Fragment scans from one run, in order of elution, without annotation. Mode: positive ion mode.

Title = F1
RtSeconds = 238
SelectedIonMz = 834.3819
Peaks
    180.0675/1
    180.1016/100
    181.1044/12
    305.1845/24
    306.1888/8
    471.2399/1
    528.1722/2
    530.1951/20
    531.2055/6
    532.1934/2

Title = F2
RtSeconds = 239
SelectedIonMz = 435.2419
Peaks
    180.1015/15
    181.1039/6
    347.1022/4
    362.0219/3
    432.2307/4
    432.7295/12
    435.2385/100

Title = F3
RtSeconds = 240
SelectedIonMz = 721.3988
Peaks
    89.0583/3
    133.0867/5
    151.0960/2
    180.1086/2
    525.2978/2
    710.8997/2
    718.3779/9
    718.8837/6
    719.3729/4
    721.3922/100

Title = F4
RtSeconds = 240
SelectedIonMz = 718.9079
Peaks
    133.0856/100
    177.1123/24
    375.2128/15
    437.2416/14
    481.2645/27
    511.2409/14
    542.8377/14
    645.1519/13

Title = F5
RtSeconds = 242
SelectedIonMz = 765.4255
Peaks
    133.0858/10
    221.1335/3
    243.1210/4
    305.1852/3
    349.1747/3
    644.0154/11
    754.9210/4
    762.4081/8
    762.9104/10
    765.4172/100

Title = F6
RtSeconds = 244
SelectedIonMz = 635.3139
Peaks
    343.1302/12
    344.1260/6
    510.2258/100
    511.2266/33
    512.2280/5
    562.2110/6
    562.2681/6
    635.3110/19

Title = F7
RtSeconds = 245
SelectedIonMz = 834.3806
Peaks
    180.1013/100
    181.1044/15
    303.1687/12
    304.1729/4
    305.1832/26
    306.1939/6
    528.1781/6
    530.1967/26
    531.1981/4
    831.4565/5

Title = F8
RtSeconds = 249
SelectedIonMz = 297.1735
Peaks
    83.0854/94
    84.0888/33
    124.0742/27
    126.0898/79
    152.0697/36
    166.0864/74
    178.0870/28
    213.1370/25
    272.1467/27
    285.1587/100

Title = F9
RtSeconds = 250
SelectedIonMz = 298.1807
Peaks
    83.0850/45
    122.0948/26
    126.0902/98
    152.0753/16
    166.0864/100
    180.1017/51
    212.1328/24
    250.9450/18
    272.1513/20
    285.1569/51

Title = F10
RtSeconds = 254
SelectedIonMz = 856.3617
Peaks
    180.1030/4
    305.1894/9
    315.1618/3
    425.0724/3
    427.0842/4
    552.1754/100
    553.1818/38
    554.1772/13
    555.1819/3
    856.3570/6

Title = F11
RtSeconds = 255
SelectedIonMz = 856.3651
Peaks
    180.1024/5
    260.0063/2
    305.1846/6
    306.1902/4
    357.9889/2
    425.0779/3
    552.1783/100
    553.1795/34
    554.1743/12
    681.3605/2

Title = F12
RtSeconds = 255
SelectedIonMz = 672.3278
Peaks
    143.0733/5
    151.1007/6
    180.1003/12
    344.1642/8
    642.9772/6
    672.3191/100

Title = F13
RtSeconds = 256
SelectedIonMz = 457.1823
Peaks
    126.0921/4
    180.1017/100
    181.1036/12
    219.0418/2
    255.0597/3
    305.1844/3
    344.1312/3
    362.1380/4
    443.0589/12
    444.0683/2

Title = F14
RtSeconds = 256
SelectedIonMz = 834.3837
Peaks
    126.0902/1
    180.1015/100
    181.1044/14
    303.1704/1
    305.1854/20
    306.1877/4
    530.1962/23
    531.1973/7
    532.1995/2
    834.3726/1

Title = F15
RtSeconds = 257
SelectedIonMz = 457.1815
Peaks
    81.0327/5
    126.0918/2
    180.1012/100
    181.1044/11
    344.1316/3
    349.1430/3
    362.1372/3
    367.1592/2
    425.0481/2
    443.0607/7

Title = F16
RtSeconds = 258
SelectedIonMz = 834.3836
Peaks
    180.1012/100
    181.1046/11
    305.1849/21
    306.1868/4
    530.1951/25
    531.1987/6
    532.1945/3
    834.3762/2

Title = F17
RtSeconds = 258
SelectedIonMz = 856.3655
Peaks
    180.1034/13
    181.1092/2
    305.1879/6
    315.1681/2
    327.1648/4
    550.1696/1
    552.1769/100
    553.1796/32
    554.1843/6
    856.3646/2

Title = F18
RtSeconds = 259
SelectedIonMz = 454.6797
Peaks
    81.0337/6
    126.0888/6
    180.1013/100
    181.1053/9
    237.0555/4
    331.1317/5
    349.1438/4
    367.1618/4
    443.0622/10
    449.4703/3

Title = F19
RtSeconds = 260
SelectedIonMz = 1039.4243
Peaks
    180.1019/61
    181.1037/21
    226.9572/5
    305.1868/64
    306.1906/10
    735.2332/100
    736.2330/33
    737.2307/15
    738.2249/10
    1039.4146/22

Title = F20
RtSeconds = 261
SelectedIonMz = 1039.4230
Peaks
    180.1009/97
    181.1038/16
    305.1868/54
    306.1895/10
    622.0161/5
    735.2340/100
    736.2357/35
    737.2302/17
    968.9434/5
    1039.4126/12

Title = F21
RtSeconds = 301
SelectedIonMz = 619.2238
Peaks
    333.9465/8
    393.9702/19
    415.9725/11
    455.9830/16
    475.9965/29
    477.9887/39
    515.1708/10
    540.0063/100
    558.0154/22
    619.2168/9

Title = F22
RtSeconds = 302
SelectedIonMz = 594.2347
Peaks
    133.0864/29
    180.1007/100
    303.1741/85
    440.2238/86
    456.2149/28
    466.2122/29
    482.1994/28
    488.1768/42
    575.2505/26
    591.2533/32

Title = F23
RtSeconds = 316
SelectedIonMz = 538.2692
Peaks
    149.0242/3
    176.1083/6
    216.9555/4
    262.9213/4
    363.1655/25
    406.8524/3
    480.2566/7
    481.2635/9
    538.2614/100

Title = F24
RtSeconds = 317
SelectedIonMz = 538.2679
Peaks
    242.8999/5
    338.9069/6
    363.1622/41
    364.1722/10
    420.0046/5
    480.2545/22
    481.2587/5
    536.2145/4
    538.2616/100

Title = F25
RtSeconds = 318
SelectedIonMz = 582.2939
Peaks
    297.1213/10
    298.1258/4
    335.7258/4
    407.1936/15
    408.2022/6
    524.2723/4
    524.3031/8
    579.2241/28
    580.2280/7
    582.2894/100

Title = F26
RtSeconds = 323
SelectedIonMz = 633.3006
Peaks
    180.1017/14
    331.1340/51
    332.1356/20
    349.1431/90
    350.1456/14
    367.1560/100
    368.1576/22
    385.1421/18
    456.2162/32
    510.2266/71

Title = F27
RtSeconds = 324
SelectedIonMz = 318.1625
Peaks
    120.0830/2
    121.0877/3
    126.0918/4
    138.0906/2
    180.1012/100
    181.1039/11
    206.0485/28
    207.0511/4
    224.0590/18
    242.0692/19

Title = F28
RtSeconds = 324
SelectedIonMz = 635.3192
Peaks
    180.1019/23
    331.1332/36
    349.1437/60
    367.1537/100
    368.1595/14
    385.1420/18
    456.2161/36
    510.2279/46
    511.2320/20
    635.3128/40

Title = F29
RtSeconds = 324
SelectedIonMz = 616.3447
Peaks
    180.1018/34
    181.1052/3
    202.0831/21
    305.1859/11
    315.1679/100
    316.1690/13
    327.1669/51
    328.1720/7
    510.2268/5
    511.2308/3

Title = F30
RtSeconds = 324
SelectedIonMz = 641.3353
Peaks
    180.1019/20
    224.0659/53
    315.1655/24
    337.1491/100
    338.1510/17
    349.1472/25
    514.2445/14
    621.3217/31
    622.3258/13
    641.3268/55

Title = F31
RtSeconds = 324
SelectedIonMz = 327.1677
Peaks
    99.9874/5
    176.1069/7
    180.1024/100
    206.0478/7
    224.0591/10
    225.0598/6
    242.0679/10
    243.0724/5
    280.9420/6

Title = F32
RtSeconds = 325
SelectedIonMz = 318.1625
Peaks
    121.0859/3
    126.0885/3
    138.0905/4
    180.1019/100
    181.1044/9
    206.0478/30
    207.0532/3
    222.0456/3
    224.0596/33
    242.0719/22

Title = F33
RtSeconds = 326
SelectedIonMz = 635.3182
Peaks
    331.1320/45
    349.1439/77
    350.1478/15
    367.1531/100
    368.1555/16
    385.1425/17
    456.2162/35
    510.2267/65
    511.2284/26
    635.3129/43

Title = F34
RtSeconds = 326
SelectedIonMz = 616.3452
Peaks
    180.1021/10
    181.1037/3
    202.0836/19
    203.0869/2
    305.1814/4
    315.1681/100
    316.1725/14
    327.1675/32
    328.1723/5
    613.2471/2

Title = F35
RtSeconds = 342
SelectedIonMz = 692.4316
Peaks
    176.1064/100
    177.1118/20
    220.1316/18
    250.1672/3
    522.7209/4
    532.0239/4

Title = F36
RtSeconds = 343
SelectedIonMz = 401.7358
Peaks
    98.1058/2
    120.0433/8
    164.0692/7
    176.1059/100
    177.1099/11
    188.9205/3
    214.9169/2
    220.1416/3
    270.9590/2
    344.0815/2

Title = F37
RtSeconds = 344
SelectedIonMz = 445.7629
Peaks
    103.0734/1
    133.0873/1
    139.0734/1
    147.1026/1
    176.1061/100
    177.1088/8
    178.1100/2
    220.1321/4
    353.1032/2
    385.1483/1

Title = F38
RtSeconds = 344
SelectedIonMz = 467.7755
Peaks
    103.0753/2
    164.0700/3
    176.1062/100
    177.1085/14
    411.2507/2
    433.2307/4
    434.2343/2
    435.2349/2
    445.2272/2
    466.2033/8

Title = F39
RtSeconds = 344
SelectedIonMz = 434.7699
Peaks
    103.0759/8
    133.0840/4
    164.0721/22
    176.1069/100
    177.1084/17
    220.1347/6
    220.9354/3
    392.9185/3
    433.0537/3

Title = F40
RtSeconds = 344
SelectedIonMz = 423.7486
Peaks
    89.0592/4
    164.0715/6
    176.1063/100
    177.1105/9
    357.1281/5

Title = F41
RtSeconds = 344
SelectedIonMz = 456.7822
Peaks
    133.0857/7
    147.1012/3
    164.0692/15
    175.0791/3
    176.1069/100
    177.1095/15
    220.1327/4
    252.8980/3
    399.1112/2
    413.2700/5

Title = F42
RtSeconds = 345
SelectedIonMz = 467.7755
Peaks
    164.0681/4
    176.1063/100
    177.1101/12
    220.1374/7
    411.2470/3
    433.2323/5
    439.0030/2
    466.2006/9

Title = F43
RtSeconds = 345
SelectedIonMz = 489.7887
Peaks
    162.1105/6
    176.1060/100
    177.1119/14
    220.9300/6
    267.0209/3
    324.9739/4
    417.2399/3
    418.9396/3
    430.2040/3
    462.8262/4

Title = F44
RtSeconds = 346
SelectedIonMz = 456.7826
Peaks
    123.0412/6
    164.0680/17
    176.1057/100
    177.1087/9
    177.1250/9
    361.1001/4

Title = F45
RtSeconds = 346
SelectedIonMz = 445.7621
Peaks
    103.0781/3
    176.1063/100
    177.1086/21
    178.1148/3
    360.1107/4

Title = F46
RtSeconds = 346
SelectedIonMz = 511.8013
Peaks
    176.1082/100
    279.0496/6
    338.1503/7
    380.2042/48
    381.2059/13
    406.1757/8
    421.2345/6
    445.2262/13
    473.1874/7
    478.7669/12

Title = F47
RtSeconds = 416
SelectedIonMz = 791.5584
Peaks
    359.2950/5
    397.2415/5
    415.2528/37
    416.2583/16
    417.2582/3
    433.2159/3
    433.2634/51
    434.2684/15
    451.2717/100
    452.2792/23

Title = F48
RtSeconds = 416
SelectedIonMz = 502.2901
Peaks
    397.2370/27
    398.2490/8
    415.2517/66
    416.2561/17
    417.2621/11
    433.2629/89
    434.2660/28
    451.2733/100
    452.2760/33
    453.2801/5

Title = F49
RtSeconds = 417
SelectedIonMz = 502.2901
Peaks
    397.2424/16
    415.2520/44
    416.2547/18
    433.2605/68
    434.2675/20
    436.2603/6
    451.2724/100
    452.2755/28
    453.2792/5
    469.2803/6

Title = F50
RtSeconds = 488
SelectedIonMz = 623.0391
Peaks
    331.9535/12
    393.9710/18
    413.9752/13
    415.9739/14
    455.9857/20
    475.9907/19
    477.9903/39
    540.0060/98
    558.0161/38
    623.0306/100

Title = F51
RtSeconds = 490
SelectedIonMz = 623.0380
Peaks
    289.9411/9
    393.9688/9
    413.9804/10
    415.9726/9
    455.9879/16
    475.9944/18
    477.9888/25
    540.0065/88
    558.0137/28
    623.0323/100

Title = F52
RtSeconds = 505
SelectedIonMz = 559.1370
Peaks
    301.2078/4
    399.1925/3
    557.2846/3
    559.1318/100

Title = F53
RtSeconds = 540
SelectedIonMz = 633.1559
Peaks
    184.8889/3
    223.0644/2
    224.0632/2
    300.0623/2
    301.0609/2
    355.0774/2
    356.0717/2
    357.0655/3
    373.0961/2
    633.1513/100

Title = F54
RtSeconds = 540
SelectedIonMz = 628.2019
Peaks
    223.0622/58
    281.0538/22
    285.0089/31
    299.0605/60
    355.0716/100
    356.0734/39
    357.0662/14
    361.0307/13
    371.0970/31
    373.0802/13

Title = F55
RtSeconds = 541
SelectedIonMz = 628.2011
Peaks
    73.0474/35
    223.0638/33
    225.0511/40
    266.9978/41
    285.0077/51
    299.0608/100
    355.0724/80
    356.0704/60
    357.0726/35
    371.0999/50

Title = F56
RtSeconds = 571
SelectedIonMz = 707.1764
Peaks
    223.0625/2
    224.0647/2
    285.0109/2
    299.0646/2
    355.0719/3
    357.0651/3
    359.0295/2
    360.0314/3
    431.0808/2
    707.1690/100

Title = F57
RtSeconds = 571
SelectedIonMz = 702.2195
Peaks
    223.0637/25
    225.0454/23
    299.0598/39
    355.0692/100
    356.0713/47
    357.0641/35
    359.0336/45
    371.1008/18
    429.0852/38
    430.0902/32

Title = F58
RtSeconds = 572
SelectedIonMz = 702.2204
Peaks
    223.0614/45
    285.0162/27
    299.0588/59
    355.0680/100
    356.0709/50
    357.0633/28
    359.0295/28
    371.1050/30
    429.0903/36
    698.5352/26

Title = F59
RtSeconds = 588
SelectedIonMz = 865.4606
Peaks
    190.8992/7
    216.9260/4
    221.0778/4
    380.2363/4
    697.4709/5
    697.5336/100
    698.5439/64
    699.5417/10

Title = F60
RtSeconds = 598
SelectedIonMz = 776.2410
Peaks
    223.0607/46
    299.0613/53
    355.0683/79
    356.0648/55
    357.0618/29
    359.0300/48
    371.0979/100
    372.1010/36
    429.0938/46
    445.1182/38

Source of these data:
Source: Homo sapiens
Acquired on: maXis
Preparation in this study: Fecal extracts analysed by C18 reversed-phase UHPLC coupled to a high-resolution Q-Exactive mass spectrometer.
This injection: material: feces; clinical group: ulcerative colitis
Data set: IBD Severity Part 2 Human Samples
Keywords: Human, IBD, Fecal, Serum
MassIVE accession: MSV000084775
